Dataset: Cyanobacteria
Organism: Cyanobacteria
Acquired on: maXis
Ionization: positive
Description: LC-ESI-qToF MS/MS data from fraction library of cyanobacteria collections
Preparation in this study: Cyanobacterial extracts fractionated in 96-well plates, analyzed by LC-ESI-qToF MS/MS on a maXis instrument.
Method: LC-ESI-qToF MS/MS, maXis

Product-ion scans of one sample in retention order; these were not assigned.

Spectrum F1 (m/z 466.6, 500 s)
BEGIN PEAKS
    156.9 = 4
    222.2 = 4
    222.9 = 3
    226.9 = 3
    242.3 = 5
    262.9 = 4
    284.2 = 5
    307.9 = 3
    330.9 = 4
    345.9 = 3
    351.2 = 4
    364.9 = 3
    383.0 = 4
    463.8 = 4
    466.4 = 4
    466.4 = 5
    466.5 = 100
    466.6 = 4
END PEAKS

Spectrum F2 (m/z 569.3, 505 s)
BEGIN PEAKS
    112.4 = 6
    159.0 = 6
    216.9 = 6
    222.9 = 7
    227.0 = 10
    288.9 = 6
    304.8 = 5
    306.9 = 6
    362.9 = 7
    430.9 = 9
    434.9 = 7
    455.3 = 5
    473.8 = 7
    476.9 = 6
    540.0 = 6
    542.8 = 8
    555.0 = 6
    569.2 = 100
END PEAKS

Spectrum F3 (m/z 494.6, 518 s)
BEGIN PEAKS
    160.2 = 6
    227.0 = 14
    251.2 = 5
    268.3 = 5
    288.9 = 12
    294.9 = 5
    297.9 = 6
    330.2 = 5
    357.9 = 5
    378.9 = 5
    409.8 = 5
    424.9 = 5
    436.4 = 5
    451.2 = 5
    492.5 = 7
    494.5 = 5
    494.6 = 100
    494.6 = 7
END PEAKS

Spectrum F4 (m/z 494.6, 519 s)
BEGIN PEAKS
    135.1 = 5
    159.0 = 5
    181.1 = 4
    209.1 = 5
    222.1 = 5
    227.0 = 13
    242.3 = 8
    288.9 = 11
    351.5 = 4
    366.2 = 4
    383.2 = 4
    398.4 = 4
    425.3 = 5
    425.9 = 5
    431.1 = 4
    491.5 = 4
    494.4 = 4
    494.6 = 100
END PEAKS

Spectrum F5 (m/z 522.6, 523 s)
BEGIN PEAKS
    141.0 = 2
    159.0 = 2
    201.1 = 2
    223.0 = 2
    226.9 = 3
    267.2 = 2
    271.3 = 2
    314.6 = 2
    343.8 = 2
    361.7 = 2
    364.0 = 2
    391.0 = 2
    406.8 = 2
    428.5 = 2
    465.9 = 2
    490.0 = 3
    503.3 = 2
    522.6 = 100
END PEAKS

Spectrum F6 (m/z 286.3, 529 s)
BEGIN PEAKS
    146.0 = 4
    151.1 = 3
    211.1 = 3
    220.9 = 3
    223.2 = 4
    235.8 = 3
    250.9 = 3
    264.1 = 5
    267.1 = 4
    268.3 = 4
    276.0 = 4
    283.9 = 4
    284.0 = 4
    284.3 = 16
    286.2 = 3
    286.3 = 100
END PEAKS

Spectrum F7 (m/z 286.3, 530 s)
BEGIN PEAKS
    90.6 = 5
    109.1 = 4
    121.2 = 3
    183.2 = 5
    191.1 = 3
    200.1 = 3
    211.1 = 3
    220.9 = 8
    242.9 = 4
    244.5 = 4
    270.3 = 3
    273.0 = 3
    284.3 = 16
    284.3 = 2
    286.2 = 4
    286.3 = 100
    286.4 = 3
END PEAKS

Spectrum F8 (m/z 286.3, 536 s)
BEGIN PEAKS
    102.1 = 3
    109.1 = 4
    119.8 = 4
    166.9 = 3
    172.0 = 4
    209.2 = 3
    217.9 = 4
    222.2 = 3
    228.0 = 4
    233.0 = 4
    243.2 = 3
    244.2 = 4
    259.1 = 3
    268.5 = 3
    284.3 = 73
    286.2 = 3
    286.3 = 100
    286.4 = 3
END PEAKS

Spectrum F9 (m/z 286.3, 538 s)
BEGIN PEAKS
    65.9 = 3
    78.9 = 5
    103.1 = 4
    140.5 = 5
    148.0 = 3
    149.1 = 4
    172.9 = 4
    173.8 = 4
    214.2 = 4
    226.9 = 5
    234.6 = 4
    257.4 = 5
    268.3 = 6
    279.3 = 4
    283.1 = 5
    284.3 = 100
    286.2 = 4
    286.3 = 93
END PEAKS

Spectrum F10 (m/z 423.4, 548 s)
BEGIN PEAKS
    92.1 = 9
    115.5 = 6
    125.1 = 7
    181.2 = 5
    199.2 = 7
    216.9 = 6
    218.9 = 9
    236.9 = 5
    257.8 = 6
    282.0 = 6
    288.9 = 14
    372.2 = 6
    374.2 = 6
    391.3 = 8
    420.2 = 5
    421.2 = 8
    421.3 = 5
    423.3 = 100
END PEAKS

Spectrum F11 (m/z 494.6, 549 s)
BEGIN PEAKS
    169.3 = 2
    220.9 = 2
    227.0 = 7
    274.0 = 2
    288.9 = 8
    293.1 = 2
    343.1 = 2
    362.9 = 4
    407.7 = 2
    423.3 = 4
    425.3 = 3
    453.3 = 3
    455.1 = 3
    458.4 = 2
    491.3 = 3
    492.3 = 2
    492.5 = 7
    494.6 = 100
END PEAKS

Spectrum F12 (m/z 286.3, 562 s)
BEGIN PEAKS
    67.2 = 4
    159.0 = 4
    160.2 = 3
    161.1 = 4
    194.9 = 3
    215.0 = 4
    220.9 = 7
    238.3 = 6
    242.3 = 3
    246.0 = 3
    254.1 = 4
    257.2 = 3
    257.3 = 4
    260.5 = 4
    283.2 = 4
    284.3 = 11
    284.3 = 7
    286.3 = 100
END PEAKS

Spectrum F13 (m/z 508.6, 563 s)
BEGIN PEAKS
    135.1 = 8
    161.1 = 9
    227.0 = 10
    257.3 = 9
    264.9 = 7
    284.3 = 7
    284.3 = 10
    285.3 = 8
    307.0 = 9
    372.2 = 8
    378.7 = 9
    439.1 = 7
    441.3 = 8
    469.5 = 8
    506.3 = 14
    508.3 = 8
    508.6 = 100
    508.8 = 11
END PEAKS

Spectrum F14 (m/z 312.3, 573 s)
BEGIN PEAKS
    108.0 = 7
    161.1 = 8
    164.0 = 11
    176.0 = 9
    184.0 = 7
    184.1 = 10
    213.9 = 10
    239.0 = 7
    264.2 = 7
    270.3 = 6
    271.3 = 8
    272.3 = 8
    300.9 = 8
    310.3 = 7
    312.3 = 100
    312.4 = 12
END PEAKS

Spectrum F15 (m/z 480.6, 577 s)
BEGIN PEAKS
    111.1 = 4
    173.2 = 4
    209.1 = 3
    224.9 = 4
    228.1 = 4
    257.3 = 5
    288.9 = 4
    311.1 = 4
    374.3 = 5
    408.4 = 4
    429.9 = 4
    436.5 = 4
    471.4 = 3
    477.5 = 4
    478.3 = 3
    478.5 = 4
    478.8 = 4
    480.6 = 100
END PEAKS

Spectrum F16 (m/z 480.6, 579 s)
BEGIN PEAKS
    227.0 = 5
    242.3 = 4
    256.3 = 4
    282.3 = 3
    345.9 = 4
    380.3 = 4
    381.9 = 3
    384.8 = 4
    385.2 = 3
    432.1 = 4
    475.3 = 4
    477.3 = 4
    478.3 = 4
    478.5 = 4
    478.8 = 4
    480.3 = 4
    480.5 = 100
    480.8 = 4
END PEAKS

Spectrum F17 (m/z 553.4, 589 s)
BEGIN PEAKS
    128.2 = 6
    144.1 = 7
    156.9 = 5
    211.1 = 8
    254.1 = 7
    311.3 = 5
    420.9 = 8
    492.6 = 5
    507.6 = 5
    538.5 = 6
    543.0 = 6
    543.4 = 6
    543.4 = 8
    550.4 = 6
    550.6 = 7
    551.3 = 13
    551.9 = 6
    553.4 = 100
END PEAKS

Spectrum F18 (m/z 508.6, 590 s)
BEGIN PEAKS
    199.1 = 5
    219.0 = 4
    228.0 = 4
    254.3 = 5
    256.3 = 6
    270.3 = 4
    284.3 = 4
    329.2 = 4
    361.1 = 5
    373.2 = 5
    434.6 = 4
    439.2 = 5
    458.3 = 4
    476.8 = 4
    492.5 = 5
    499.9 = 5
    508.3 = 5
    508.6 = 100
END PEAKS

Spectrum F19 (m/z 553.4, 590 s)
BEGIN PEAKS
    134.1 = 7
    225.1 = 6
    246.6 = 6
    254.1 = 6
    357.2 = 6
    359.3 = 8
    371.2 = 6
    465.2 = 8
    469.1 = 8
    492.5 = 7
    524.4 = 7
    539.1 = 6
    550.6 = 9
    551.4 = 16
    551.6 = 15
    551.9 = 7
    553.4 = 100
    553.8 = 8
END PEAKS

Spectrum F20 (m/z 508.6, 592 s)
BEGIN PEAKS
    123.1 = 3
    184.1 = 3
    247.2 = 3
    257.3 = 4
    284.3 = 3
    306.9 = 3
    373.2 = 4
    378.2 = 3
    391.2 = 3
    437.2 = 3
    438.1 = 3
    451.8 = 4
    494.3 = 3
    505.3 = 3
    506.6 = 6
    508.5 = 3
    508.6 = 100
    508.7 = 3
END PEAKS

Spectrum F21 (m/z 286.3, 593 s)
BEGIN PEAKS
    159.0 = 6
    159.1 = 7
    175.9 = 7
    189.9 = 7
    201.9 = 6
    230.9 = 8
    243.9 = 7
    250.0 = 10
    252.1 = 7
    263.9 = 8
    275.9 = 8
    284.3 = 12
    286.3 = 100
END PEAKS

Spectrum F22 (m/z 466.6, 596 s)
BEGIN PEAKS
    173.9 = 3
    187.0 = 3
    205.2 = 3
    266.0 = 5
    315.0 = 2
    329.2 = 2
    374.8 = 2
    396.8 = 3
    421.2 = 2
    433.2 = 2
    433.5 = 3
    463.3 = 3
    463.8 = 3
    464.3 = 4
    466.3 = 16
    466.4 = 3
    466.5 = 100
    466.8 = 9
END PEAKS

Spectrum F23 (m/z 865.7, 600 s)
BEGIN PEAKS
    140.1 = 9
    159.0 = 18
    226.9 = 10
    226.9 = 11
    269.0 = 8
    309.9 = 7
    416.8 = 8
    430.9 = 15
    442.9 = 8
    466.5 = 8
    488.9 = 11
    579.8 = 9
    585.5 = 8
    592.8 = 11
    622.8 = 8
    740.2 = 8
    837.0 = 9
    865.6 = 100
END PEAKS

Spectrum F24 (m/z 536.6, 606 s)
BEGIN PEAKS
    91.0 = 5
    264.3 = 9
    284.3 = 6
    324.7 = 6
    334.8 = 6
    423.9 = 6
    435.4 = 6
    466.8 = 6
    495.3 = 100
    496.3 = 44
    497.3 = 7
    533.3 = 7
    533.5 = 6
    533.8 = 6
    533.9 = 6
    534.3 = 7
    534.6 = 13
    536.6 = 28
END PEAKS

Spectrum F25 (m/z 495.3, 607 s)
BEGIN PEAKS
    159.0 = 2
    179.4 = 1
    227.0 = 6
    270.3 = 1
    294.9 = 2
    336.8 = 1
    353.5 = 1
    362.9 = 4
    393.1 = 1
    395.2 = 1
    407.7 = 1
    476.3 = 1
    492.2 = 1
    492.3 = 2
    492.5 = 4
    493.5 = 1
    495.3 = 100
    495.6 = 27
END PEAKS

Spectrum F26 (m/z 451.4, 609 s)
BEGIN PEAKS
    188.1 = 5
    200.9 = 5
    232.1 = 4
    318.9 = 4
    345.2 = 5
    362.8 = 4
    371.1 = 5
    381.3 = 4
    385.2 = 5
    413.3 = 5
    419.2 = 4
    421.8 = 5
    435.0 = 4
    449.1 = 5
    449.2 = 6
    449.3 = 4
    451.2 = 5
    451.4 = 100
END PEAKS

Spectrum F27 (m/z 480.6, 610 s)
BEGIN PEAKS
    118.6 = 3
    140.5 = 4
    186.9 = 3
    226.9 = 3
    240.1 = 3
    256.3 = 4
    259.9 = 3
    288.9 = 3
    344.9 = 3
    391.8 = 3
    402.8 = 3
    413.3 = 3
    436.9 = 3
    444.3 = 3
    469.9 = 3
    474.8 = 3
    480.3 = 3
    480.6 = 100
END PEAKS

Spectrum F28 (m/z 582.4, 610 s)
BEGIN PEAKS
    159.0 = 12
    173.1 = 6
    181.0 = 6
    227.0 = 6
    255.3 = 6
    272.2 = 7
    273.2 = 7
    275.2 = 5
    282.3 = 5
    283.3 = 7
    446.9 = 6
    496.2 = 6
    520.6 = 6
    578.6 = 7
    579.4 = 6
    580.6 = 6
    582.4 = 100
    582.5 = 6
END PEAKS

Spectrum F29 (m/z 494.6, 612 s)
BEGIN PEAKS
    151.0 = 3
    159.0 = 3
    198.2 = 3
    227.0 = 4
    254.1 = 4
    259.5 = 3
    270.9 = 3
    288.9 = 4
    295.0 = 4
    345.0 = 3
    359.0 = 3
    453.8 = 3
    468.2 = 4
    491.3 = 3
    491.3 = 4
    494.6 = 100
    494.6 = 3
    494.9 = 3
END PEAKS

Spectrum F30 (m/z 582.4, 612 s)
BEGIN PEAKS
    64.6 = 7
    244.0 = 7
    280.9 = 7
    282.3 = 6
    308.3 = 6
    389.3 = 7
    403.1 = 7
    446.9 = 6
    447.9 = 10
    551.3 = 6
    564.6 = 6
    574.8 = 7
    579.9 = 9
    580.4 = 7
    580.6 = 6
    582.3 = 8
    582.4 = 100
    582.8 = 10
END PEAKS

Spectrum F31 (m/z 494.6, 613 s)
BEGIN PEAKS
    113.8 = 3
    136.1 = 2
    159.0 = 2
    183.0 = 2
    227.0 = 7
    243.3 = 2
    270.3 = 3
    271.3 = 2
    298.4 = 2
    304.8 = 2
    357.1 = 2
    425.2 = 2
    468.8 = 3
    474.3 = 2
    490.6 = 3
    491.4 = 2
    492.5 = 5
    494.6 = 100
END PEAKS

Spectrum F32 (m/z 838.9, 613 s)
BEGIN PEAKS
    159.0 = 9
    227.0 = 100
    296.9 = 8
    337.1 = 7
    362.9 = 19
    414.3 = 8
    422.9 = 8
    430.9 = 24
    431.9 = 10
    496.4 = 8
    522.6 = 7
    566.9 = 16
    634.9 = 15
    702.9 = 24
    770.8 = 18
    835.6 = 7
    835.6 = 10
    838.8 = 10
END PEAKS

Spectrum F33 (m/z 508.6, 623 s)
BEGIN PEAKS
    159.0 = 2
    256.3 = 3
    256.3 = 3
    282.3 = 3
    352.7 = 2
    371.2 = 3
    427.3 = 3
    439.1 = 3
    463.3 = 2
    465.8 = 2
    484.2 = 2
    492.6 = 3
    493.6 = 2
    500.6 = 2
    505.3 = 2
    506.6 = 2
    508.3 = 5
    508.6 = 100
END PEAKS

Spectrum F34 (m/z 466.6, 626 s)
BEGIN PEAKS
    159.0 = 6
    191.1 = 6
    227.0 = 6
    242.3 = 5
    266.0 = 6
    301.2 = 6
    333.8 = 7
    400.8 = 8
    427.3 = 6
    463.3 = 8
    463.8 = 8
    464.3 = 11
    464.3 = 6
    464.8 = 9
    466.3 = 14
    466.5 = 100
    466.8 = 5
    466.8 = 6
END PEAKS

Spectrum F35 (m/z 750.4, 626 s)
BEGIN PEAKS
    206.0 = 10
    227.0 = 13
    271.0 = 8
    311.3 = 8
    331.1 = 10
    344.9 = 8
    347.2 = 9
    430.2 = 8
    470.8 = 9
    529.0 = 8
    653.3 = 8
    693.4 = 11
    709.4 = 100
    710.4 = 38
    710.5 = 9
    711.4 = 22
    712.4 = 10
    713.4 = 9
END PEAKS

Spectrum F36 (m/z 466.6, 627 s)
BEGIN PEAKS
    172.2 = 5
    206.1 = 7
    227.0 = 5
    229.0 = 6
    242.3 = 7
    303.9 = 8
    332.8 = 6
    353.3 = 6
    376.1 = 5
    428.3 = 5
    429.2 = 7
    436.5 = 5
    449.0 = 5
    463.3 = 6
    466.2 = 5
    466.5 = 100
    466.7 = 5
    466.8 = 7
END PEAKS

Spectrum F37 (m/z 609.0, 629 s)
BEGIN PEAKS
    159.0 = 45
    185.6 = 39
    227.0 = 100
    243.2 = 54
    272.2 = 51
    301.2 = 38
    319.2 = 42
    371.2 = 48
    404.8 = 48
    404.9 = 44
    439.1 = 38
    447.1 = 50
    464.5 = 42
    573.8 = 49
    604.8 = 48
    605.7 = 42
    607.4 = 48
    609.3 = 51
END PEAKS

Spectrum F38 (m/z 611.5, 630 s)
BEGIN PEAKS
    91.7 = 3
    173.2 = 3
    227.0 = 7
    243.2 = 4
    303.0 = 3
    320.9 = 3
    336.9 = 4
    362.9 = 3
    600.9 = 4
    608.7 = 3
    608.9 = 5
    609.5 = 5
    609.7 = 3
    609.9 = 6
    611.3 = 3
    611.3 = 3
    611.4 = 100
    611.6 = 4
END PEAKS

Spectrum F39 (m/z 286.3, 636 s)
BEGIN PEAKS
    58.8 = 4
    97.0 = 4
    103.8 = 5
    160.1 = 4
    187.1 = 6
    197.1 = 4
    217.1 = 5
    231.1 = 5
    240.2 = 4
    243.9 = 8
    246.9 = 4
    266.3 = 4
    268.3 = 4
    284.3 = 37
    284.3 = 10
    286.3 = 100
END PEAKS

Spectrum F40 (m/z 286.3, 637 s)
BEGIN PEAKS
    97.1 = 5
    114.2 = 6
    125.3 = 6
    153.1 = 5
    160.1 = 6
    192.9 = 6
    195.2 = 5
    227.0 = 8
    243.9 = 9
    248.6 = 7
    264.9 = 5
    269.2 = 5
    273.1 = 6
    282.6 = 6
    284.3 = 30
    284.3 = 7
    286.2 = 10
    286.3 = 100
END PEAKS

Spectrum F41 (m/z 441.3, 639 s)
BEGIN PEAKS
    135.1 = 4
    155.1 = 4
    226.9 = 12
    233.1 = 4
    259.7 = 4
    260.9 = 4
    262.9 = 4
    315.1 = 5
    371.2 = 6
    373.3 = 4
    377.3 = 5
    393.0 = 4
    438.3 = 5
    438.5 = 69
    439.2 = 7
    439.3 = 5
    439.5 = 43
    441.3 = 100
END PEAKS

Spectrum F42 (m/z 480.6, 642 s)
BEGIN PEAKS
    56.4 = 3
    135.1 = 4
    172.0 = 3
    173.0 = 3
    256.3 = 5
    271.9 = 3
    276.9 = 3
    297.2 = 3
    355.4 = 3
    371.0 = 4
    379.3 = 4
    381.3 = 3
    441.3 = 9
    442.3 = 14
    443.3 = 4
    464.5 = 3
    465.5 = 6
    480.5 = 100
END PEAKS

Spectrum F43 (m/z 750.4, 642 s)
BEGIN PEAKS
    159.0 = 5
    320.9 = 4
    346.8 = 3
    603.1 = 3
    631.4 = 3
    653.3 = 4
    682.8 = 3
    693.3 = 6
    694.4 = 9
    709.4 = 100
    710.2 = 3
    710.4 = 50
    710.8 = 4
    711.4 = 40
    712.4 = 24
    713.4 = 3
    750.4 = 7
    750.5 = 5
END PEAKS

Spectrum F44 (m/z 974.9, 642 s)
BEGIN PEAKS
    159.0 = 18
    177.1 = 11
    201.0 = 12
    226.9 = 100
    266.0 = 18
    362.9 = 30
    369.0 = 12
    405.0 = 12
    427.9 = 15
    430.9 = 30
    437.2 = 12
    438.5 = 18
    441.3 = 19
    442.9 = 12
    673.8 = 14
    770.8 = 16
    838.8 = 19
    839.8 = 13
END PEAKS

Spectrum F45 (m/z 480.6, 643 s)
BEGIN PEAKS
    98.1 = 2
    108.0 = 2
    122.1 = 2
    166.6 = 2
    228.3 = 3
    242.3 = 2
    249.2 = 2
    270.3 = 4
    276.1 = 2
    396.9 = 2
    401.1 = 2
    409.4 = 2
    441.3 = 8
    442.3 = 4
    464.5 = 2
    480.4 = 2
    480.5 = 2
    480.5 = 100
END PEAKS

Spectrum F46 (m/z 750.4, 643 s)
BEGIN PEAKS
    159.0 = 3
    227.0 = 4
    253.1 = 2
    362.9 = 2
    442.9 = 2
    616.7 = 2
    653.3 = 4
    656.3 = 2
    693.3 = 4
    694.4 = 4
    695.3 = 3
    707.5 = 3
    709.4 = 100
    710.4 = 41
    711.4 = 41
    712.4 = 22
    713.4 = 6
    730.3 = 3
END PEAKS

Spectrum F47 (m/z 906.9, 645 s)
BEGIN PEAKS
    159.0 = 17
    227.0 = 100
    227.9 = 15
    294.9 = 17
    352.9 = 11
    362.9 = 24
    430.9 = 29
    460.2 = 15
    494.6 = 19
    498.9 = 13
    520.2 = 15
    575.3 = 13
    593.3 = 26
    634.9 = 15
    770.9 = 17
    903.6 = 16
    904.6 = 23
    906.8 = 12
END PEAKS

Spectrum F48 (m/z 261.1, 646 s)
BEGIN PEAKS
    104.0 = 5
    129.2 = 5
    134.0 = 4
    149.1 = 5
    181.7 = 5
    203.1 = 4
    223.0 = 4
    236.0 = 4
    242.2 = 4
    259.0 = 5
    259.1 = 5
    259.2 = 6
    259.3 = 5
    261.0 = 4
    261.1 = 100
END PEAKS

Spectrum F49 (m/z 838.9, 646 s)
BEGIN PEAKS
    63.8 = 9
    123.9 = 13
    159.0 = 35
    226.9 = 100
    264.1 = 9
    294.9 = 13
    296.9 = 9
    361.8 = 11
    362.9 = 20
    364.9 = 9
    430.9 = 18
    441.3 = 13
    484.7 = 9
    498.9 = 16
    566.9 = 16
    591.5 = 9
    702.9 = 22
    838.6 = 13
END PEAKS

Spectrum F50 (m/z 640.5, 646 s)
BEGIN PEAKS
    159.0 = 9
    183.1 = 11
    227.0 = 15
    230.0 = 9
    283.3 = 16
    288.1 = 10
    350.8 = 11
    371.2 = 16
    430.3 = 9
    441.3 = 10
    505.7 = 9
    508.8 = 10
    542.9 = 10
    564.4 = 9
    570.3 = 12
    636.7 = 12
    638.9 = 10
    640.4 = 100
END PEAKS

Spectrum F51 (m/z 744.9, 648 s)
BEGIN PEAKS
    135.0 = 10
    159.0 = 28
    201.0 = 24
    216.9 = 13
    227.0 = 24
    242.9 = 15
    252.9 = 9
    334.9 = 10
    341.2 = 9
    362.9 = 9
    391.9 = 10
    430.9 = 9
    442.3 = 10
    610.9 = 9
    625.9 = 9
    709.4 = 100
    710.4 = 9
    744.8 = 16
END PEAKS

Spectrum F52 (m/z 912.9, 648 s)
BEGIN PEAKS
    91.0 = 9
    193.0 = 8
    227.0 = 20
    272.0 = 8
    300.9 = 8
    305.2 = 9
    343.2 = 9
    347.2 = 8
    423.0 = 8
    446.9 = 10
    492.5 = 8
    494.6 = 100
    495.6 = 22
    522.6 = 15
    524.6 = 9
    658.4 = 9
    843.5 = 8
    909.6 = 13
END PEAKS

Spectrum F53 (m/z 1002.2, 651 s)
BEGIN PEAKS
    63.3 = 11
    227.0 = 26
    285.6 = 9
    301.2 = 9
    388.9 = 15
    450.9 = 10
    456.8 = 9
    492.5 = 10
    494.6 = 100
    495.6 = 22
    496.6 = 15
    498.9 = 10
    561.3 = 9
    566.9 = 14
    582.0 = 9
    635.9 = 9
    864.8 = 16
    967.3 = 11
END PEAKS

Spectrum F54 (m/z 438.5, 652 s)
BEGIN PEAKS
    197.0 = 1
    211.0 = 1
    252.9 = 1
    287.8 = 1
    306.1 = 1
    319.4 = 1
    323.4 = 1
    343.9 = 1
    371.2 = 2
    409.6 = 2
    429.0 = 1
    435.2 = 1
    436.2 = 1
    438.2 = 4
    438.3 = 2
    438.4 = 1
    438.4 = 2
    438.5 = 100
END PEAKS

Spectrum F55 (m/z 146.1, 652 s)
BEGIN PEAKS
    46.5 = 8
    62.4 = 8
    67.7 = 9
    87.5 = 10
    95.5 = 8
    100.1 = 9
    100.2 = 8
    104.0 = 58
    105.1 = 9
    106.0 = 43
    121.9 = 8
    122.0 = 77
    124.0 = 24
    125.0 = 9
    132.0 = 100
    133.0 = 10
    134.0 = 54
    146.1 = 56
END PEAKS

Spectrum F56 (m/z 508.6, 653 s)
BEGIN PEAKS
    143.1 = 2
    227.0 = 4
    256.3 = 5
    257.3 = 3
    282.3 = 3
    284.3 = 5
    284.3 = 2
    285.3 = 2
    306.9 = 5
    312.3 = 3
    358.6 = 2
    441.3 = 3
    492.6 = 2
    505.4 = 3
    506.5 = 2
    506.6 = 4
    508.6 = 100
    508.7 = 2
END PEAKS

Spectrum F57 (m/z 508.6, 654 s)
BEGIN PEAKS
    159.0 = 2
    227.0 = 6
    242.9 = 2
    256.3 = 5
    266.3 = 2
    270.3 = 2
    282.3 = 2
    284.3 = 3
    285.3 = 2
    306.9 = 2
    371.2 = 3
    439.1 = 2
    441.3 = 2
    506.6 = 3
    508.3 = 2
    508.4 = 2
    508.6 = 100
    508.7 = 2
END PEAKS

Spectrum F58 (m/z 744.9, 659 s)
BEGIN PEAKS
    135.0 = 4
    158.9 = 5
    190.3 = 5
    227.0 = 20
    322.9 = 6
    362.9 = 4
    437.2 = 4
    455.3 = 4
    472.9 = 5
    494.6 = 9
    619.4 = 5
    631.4 = 4
    636.7 = 5
    693.3 = 11
    709.2 = 5
    709.4 = 100
    744.8 = 10
    745.0 = 7
END PEAKS

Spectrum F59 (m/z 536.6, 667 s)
BEGIN PEAKS
    227.0 = 7
    268.3 = 7
    270.3 = 11
    383.4 = 7
    400.8 = 8
    435.5 = 8
    439.5 = 9
    447.8 = 9
    471.8 = 10
    491.2 = 9
    492.5 = 9
    503.8 = 8
    508.5 = 7
    520.6 = 17
    533.8 = 14
    534.6 = 9
    534.6 = 11
    536.6 = 100
END PEAKS

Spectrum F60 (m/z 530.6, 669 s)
BEGIN PEAKS
    135.1 = 5
    159.0 = 13
    164.1 = 6
    227.0 = 37
    228.0 = 7
    236.1 = 6
    336.9 = 6
    351.3 = 6
    352.8 = 5
    362.9 = 5
    370.8 = 6
    430.9 = 5
    483.2 = 8
    498.9 = 5
    527.3 = 6
    528.5 = 7
    528.5 = 31
    530.5 = 100
END PEAKS

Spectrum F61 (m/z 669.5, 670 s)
BEGIN PEAKS
    159.0 = 8
    227.0 = 20
    244.0 = 5
    249.2 = 6
    272.2 = 5
    283.3 = 6
    294.9 = 7
    362.9 = 9
    401.9 = 6
    430.9 = 7
    634.9 = 6
    640.4 = 7
    666.6 = 8
    667.0 = 7
    667.4 = 6
    668.0 = 6
    669.5 = 100
    669.6 = 5
END PEAKS

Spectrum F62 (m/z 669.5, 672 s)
BEGIN PEAKS
    99.1 = 4
    159.0 = 10
    160.0 = 4
    173.2 = 3
    227.0 = 23
    266.0 = 4
    283.3 = 3
    311.3 = 5
    362.9 = 9
    385.4 = 3
    430.9 = 5
    462.9 = 3
    566.8 = 3
    666.4 = 3
    668.0 = 4
    669.4 = 6
    669.5 = 100
    669.8 = 4
END PEAKS

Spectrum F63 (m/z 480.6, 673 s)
BEGIN PEAKS
    81.8 = 9
    159.0 = 8
    179.0 = 7
    195.1 = 7
    228.3 = 6
    252.2 = 7
    256.3 = 9
    284.3 = 8
    329.1 = 8
    343.1 = 7
    371.2 = 9
    411.0 = 7
    441.3 = 7
    449.1 = 7
    478.4 = 7
    478.5 = 7
    480.6 = 100
    480.6 = 7
END PEAKS

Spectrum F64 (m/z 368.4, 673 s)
BEGIN PEAKS
    108.5 = 9
    124.0 = 9
    206.5 = 10
    244.1 = 11
    252.9 = 9
    282.3 = 87
    283.3 = 30
    301.2 = 9
    308.3 = 29
    310.3 = 9
    320.1 = 10
    324.3 = 9
    325.6 = 10
    326.3 = 71
    327.2 = 10
    327.3 = 12
    368.4 = 100
    368.4 = 35
END PEAKS

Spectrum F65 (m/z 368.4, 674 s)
BEGIN PEAKS
    81.9 = 6
    186.2 = 8
    240.3 = 6
    248.0 = 6
    267.5 = 6
    282.3 = 75
    283.3 = 21
    284.3 = 6
    303.0 = 6
    308.3 = 17
    326.3 = 39
    326.4 = 7
    327.3 = 9
    366.1 = 9
    368.3 = 7
    368.4 = 100
    368.4 = 31
    368.5 = 6
END PEAKS

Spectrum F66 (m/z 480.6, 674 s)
BEGIN PEAKS
    231.9 = 5
    257.3 = 5
    266.9 = 4
    272.3 = 6
    272.5 = 6
    304.3 = 6
    310.9 = 5
    421.6 = 5
    425.1 = 7
    435.8 = 5
    441.3 = 6
    446.8 = 5
    465.4 = 4
    465.5 = 5
    478.2 = 7
    478.5 = 6
    480.3 = 5
    480.6 = 100
END PEAKS

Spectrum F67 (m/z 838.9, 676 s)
BEGIN PEAKS
    107.9 = 7
    159.0 = 13
    175.8 = 8
    227.0 = 100
    242.9 = 7
    346.8 = 8
    362.9 = 24
    363.9 = 11
    430.9 = 32
    566.9 = 39
    567.9 = 13
    573.1 = 8
    633.0 = 8
    634.9 = 10
    702.9 = 39
    770.8 = 17
    838.6 = 8
    838.8 = 13
END PEAKS

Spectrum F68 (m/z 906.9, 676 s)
BEGIN PEAKS
    227.0 = 100
    294.9 = 14
    362.9 = 19
    430.9 = 18
    469.9 = 10
    494.6 = 14
    520.2 = 10
    521.2 = 9
    522.6 = 11
    537.2 = 10
    555.2 = 9
    566.9 = 10
    634.9 = 15
    635.3 = 9
    702.9 = 13
    770.9 = 28
    903.6 = 11
    904.6 = 19
END PEAKS

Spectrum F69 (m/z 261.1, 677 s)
BEGIN PEAKS
    92.6 = 7
    134.0 = 6
    155.0 = 6
    169.1 = 7
    189.0 = 7
    190.0 = 7
    201.0 = 7
    208.9 = 6
    215.9 = 6
    255.8 = 8
    259.0 = 7
    259.1 = 7
    259.3 = 5
    261.1 = 100
END PEAKS

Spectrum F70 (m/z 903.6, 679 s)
BEGIN PEAKS
    75.5 = 11
    159.0 = 26
    227.0 = 100
    227.9 = 14
    362.9 = 31
    400.9 = 10
    430.9 = 25
    498.9 = 17
    566.9 = 17
    606.3 = 13
    634.9 = 18
    661.3 = 12
    702.9 = 25
    702.9 = 12
    770.9 = 16
    901.5 = 10
    901.6 = 17
    903.6 = 37
END PEAKS

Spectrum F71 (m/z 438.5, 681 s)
BEGIN PEAKS
    147.8 = 3
    294.2 = 2
    301.2 = 3
    302.5 = 3
    303.0 = 2
    334.1 = 2
    361.5 = 3
    369.0 = 2
    371.2 = 5
    379.0 = 2
    406.2 = 2
    406.2 = 2
    406.7 = 2
    436.2 = 2
    438.2 = 4
    438.5 = 4
    438.5 = 100
    438.8 = 3
END PEAKS

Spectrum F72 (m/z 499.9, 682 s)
BEGIN PEAKS
    100.3 = 6
    109.1 = 7
    159.0 = 14
    165.1 = 7
    184.9 = 9
    227.0 = 100
    266.0 = 9
    294.9 = 10
    320.9 = 12
    362.9 = 31
    388.9 = 13
    472.1 = 7
    495.6 = 12
    496.3 = 7
    496.6 = 63
    497.4 = 6
    497.6 = 39
    499.6 = 7
END PEAKS

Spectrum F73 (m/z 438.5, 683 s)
BEGIN PEAKS
    78.5 = 7
    159.0 = 4
    173.1 = 5
    190.0 = 4
    215.2 = 5
    302.2 = 5
    303.1 = 5
    305.2 = 4
    327.0 = 4
    341.4 = 5
    346.6 = 5
    371.2 = 12
    372.2 = 4
    373.2 = 4
    406.2 = 4
    438.1 = 5
    438.2 = 7
    438.5 = 100
END PEAKS

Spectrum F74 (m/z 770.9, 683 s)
BEGIN PEAKS
    159.0 = 26
    227.0 = 100
    228.0 = 8
    271.2 = 7
    294.9 = 8
    360.9 = 8
    362.9 = 13
    408.9 = 8
    417.0 = 10
    430.9 = 29
    473.1 = 12
    498.9 = 36
    499.9 = 8
    516.2 = 8
    566.9 = 10
    634.9 = 32
    701.4 = 12
    767.2 = 8
END PEAKS
